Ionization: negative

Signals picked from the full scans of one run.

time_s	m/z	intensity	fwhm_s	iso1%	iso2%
496	465.143	4.6e0	8	-	-
497	250.945	1.7e1	11	-	-
497	304.789	1.6e1	11	-	-
497	259.822	1.3e1	8	-	-
497	306.783	1.2e1	11	-	-
497	235.923	3.0e0	8	-	-
498	102.944	2.1e1	10	-	-
498	117.931	1.4e1	39	-	-
498	532.763	6.1e0	7	-	-
499	148.901	2.1e1	12	-	-
499	416.787	6.1e0	8	-	-
499	247.945	5.1e0	12	-	-
500	252.855	4.1e0	9	-	-
501	306.796	1.6e1	7	-	-
501	248.940	1.3e1	11	-	-
501	320.756	8.8e0	9	-	-
501	214.832	7.1e0	5	-	-
503	262.825	1.4e1	8	-	-
504	270.863	1.3e1	9	-	-
504	174.865	1.3e1	5	-	-
505	192.891	9.1e0	11	-	-
505	496.729	6.1e0	11	-	-
506	542.741	1.0e1	10	-	-
506	189.889	6.1e0	5	-	-
506	257.830	4.4e0	6	-	-
508	626.646	3.0e0	7	-	-
509	305.790	1.6e1	8	-	-
509	340.864	1.4e1	20	-	-
509	129.935	5.1e0	9	-	-
510	188.893	1.0e1	15	-	-
512	142.899	1.6e1	16	-	-
512	146.939	1.6e1	18	-	-
512	260.821	9.1e0	8	-	-
512	218.826	8.1e0	17	-	-
513	262.821	1.4e1	9	-	-
513	184.892	1.3e1	10	-	-
514	627.342	1.9e1	9	-	-
515	140.902	1.9e1	17	-	-
516	117.927	8.1e0	6	-	-
516	542.722	5.1e0	6	-	-
517	137.010	1.7e1	11	-	-
517	118.931	6.1e0	5	-	-
518	144.895	1.9e1	9	-	-
519	174.864	1.5e1	12	-	-
520	190.891	1.6e1	15	-	-
520	112.988	1.2e1	14	-	-
521	270.869	1.2e1	9	-	-
521	500.764	4.1e0	11	-	-
522	100.933	1.9e1	19	-	-
522	304.798	1.5e1	8	-	-
522	310.797	7.1e0	8	-	-
523	112.984	1.3e1	5	-	-
523	201.147	6.1e0	12	-	-
524	102.948	2.0e1	10	-	-
524	186.893	7.1e0	13	-	-
524	103.922	6.1e0	9	-	-
525	344.860	1.7e1	13	-	-
526	117.926	1.5e1	5	-	-
526	184.890	1.1e1	7	-	-
526	217.838	1.0e1	7	-	-
527	129.934	1.0e1	8	-	-
527	137.013	9.1e0	7	-	-
527	154.945	5.1e0	17	-	-
528	143.903	2.0e1	12	-	-
528	140.903	1.8e1	14	-	-
528	307.794	7.1e0	8	-	-
531	248.939	1.0e1	7	-	-
531	113.926	4.1e0	9	-	-
532	145.903	1.5e1	13	-	-
532	270.863	8.1e0	9	-	-
533	222.830	7.2e0	7	-	-
534	118.931	8.1e0	7	-	-
535	148.903	1.5e1	16	-	-
536	190.928	7.6e0	13	-	-
538	305.788	9.1e0	9	-	-
538	103.924	7.1e0	11	-	-
538	189.886	6.1e0	14	-	-
539	190.889	1.5e1	15	-	-
539	258.822	9.1e0	10	-	-
540	187.893	9.1e0	18	-	-
541	142.901	1.4e1	27	-	-
541	342.861	1.0e1	8	-	-
541	217.833	9.4e0	9	-	-
542	639.025	1.5e1	13	-	-
542	781.915	9.1e0	10	-	-
543	117.928	2.0e1	37	-	-
543	262.818	1.3e1	7	-	-
543	189.891	1.1e1	9	-	-
543	674.976	1.0e1	6	-	-
544	137.010	1.9e1	23	-	-
544	628.978	1.7e1	8	-	-
544	533.074	1.1e1	7	-	-
544	496.749	7.1e0	9	-	-
545	629.989	1.5e1	9	-	-
545	628.006	8.7e0	9	-	-
546	316.869	1.0e1	11	-	-
548	100.933	2.1e1	13	-	-
548	118.932	9.1e0	15	-	-
549	134.891	6.1e0	10	-	-
549	102.951	6.1e0	7	-	-
550	184.892	1.0e1	24	-	-
550	305.780	6.1e0	5	-	-
551	395.103	2.3e1	11	-	-
551	146.944	7.1e0	9	-	-
554	144.902	2.0e1	10	-	-
554	390.812	6.1e0	10	-	-
555	246.941	1.0e1	9	-	-
556	188.888	8.6e0	10	-	-
557	368.983	1.7e1	17	-	-
557	145.902	1.4e1	14	-	-
557	260.822	1.2e1	8	-	-
557	190.935	5.4e0	8	-	-
558	102.949	1.9e1	9	-	-
558	112.988	1.0e1	20	-	-
558	322.758	7.0e0	10	-	-
558	310.789	6.1e0	8	-	-
559	142.897	1.4e1	20	-	-
560	148.902	1.7e1	30	-	-
560	248.937	1.1e1	9	-	-
560	154.948	8.1e0	10	-	-
560	307.790	8.1e0	11	-	-
562	250.948	9.1e0	18	-	-
562	306.787	8.1e0	6	-	-
562	189.886	7.5e0	11	-	-
563	261.828	9.1e0	13	-	-
563	297.803	6.1e0	9	-	-
565	100.935	1.8e1	12	-	-
566	186.893	8.1e0	6	-	-
566	412.757	5.8e0	8	-	-
566	300.869	4.5e0	7	-	-
567	248.946	7.1e0	11	-	-
568	140.902	2.0e1	38	-	-
568	322.751	6.1e0	6	-	-
569	188.891	1.1e1	12	-	-
569	229.182	9.1e0	13	-	-
569	416.749	6.1e0	9	-	-
570	104.932	9.1e0	7	-	-
571	308.787	8.7e0	7	-	-
571	299.788	5.9e0	13	-	-
572	264.828	9.1e0	6	-	-
573	246.939	1.4e1	6	-	-
574	146.898	2.2e1	7	-	-
574	190.891	1.1e1	13	-	-
577	146.937	1.0e1	8	-	-
577	218.834	8.1e0	11	-	-
577	190.933	5.1e0	8	-	-
578	117.930	2.0e1	26	-	-
578	143.903	1.9e1	11	-	-
578	137.009	1.8e1	21	-	-
578	142.902	1.3e1	9	-	-
578	306.795	9.1e0	6	-	-
578	248.934	8.5e0	8	-	-
578	307.792	5.1e0	5	-	-
579	145.899	1.3e1	11	-	-
579	531.723	5.1e0	7	-	-
582	144.926	1.3e1	17	-	-
582	112.988	9.1e0	11	-	-
583	103.920	5.1e0	18	-	-
583	134.896	4.1e0	12	-	-
585	189.888	6.1e0	7	-	-
586	246.937	9.8e0	10	-	-
587	340.863	9.3e0	15	-	-
588	146.941	1.2e1	5	-	-
588	186.895	1.0e1	7	-	-
589	125.934	6.1e0	7	-	-
590	127.933	7.1e0	10	-	-
591	148.900	1.3e1	5	-	-
591	112.992	9.9e0	8	-	-
591	102.952	9.1e0	8	-	-
593	174.863	1.1e1	6	-	-
593	214.837	6.0e0	9	-	-
594	305.787	7.2e0	12	-	-
594	189.894	6.1e0	10	-	-
595	102.947	1.3e1	6	-	-
595	260.825	1.0e1	7	-	-
595	308.777	6.1e0	7	-	-
595	258.833	5.4e0	8	-	-
596	532.746	5.1e0	9	-	-
597	421.734	3.0e0	8	-	-
598	101.937	7.4e0	9	-	-
598	322.756	6.1e0	11	-	-
599	342.860	1.5e1	4	-	-
599	344.865	1.3e1	8	-	-
599	270.867	1.0e1	10	-	-
599	118.930	6.1e0	5	-	-
599	295.813	3.0e0	9	-	-
600	129.931	5.1e0	12	-	-
603	303.792	7.1e0	7	-	-
604	220.830	9.1e0	8	-	-
605	219.838	5.1e0	7	-	-
605	229.178	4.1e0	10	-	-
606	304.796	1.1e1	7	-	-
606	307.782	6.3e0	6	-	-
607	144.929	1.3e1	10	-	-
607	186.890	8.6e0	10	-	-
607	227.167	5.1e0	9	-	-
608	137.010	1.9e1	49	-	-
609	187.888	1.1e1	11	-	-
610	143.901	1.8e1	35	-	-
610	154.948	5.1e0	8	-	-
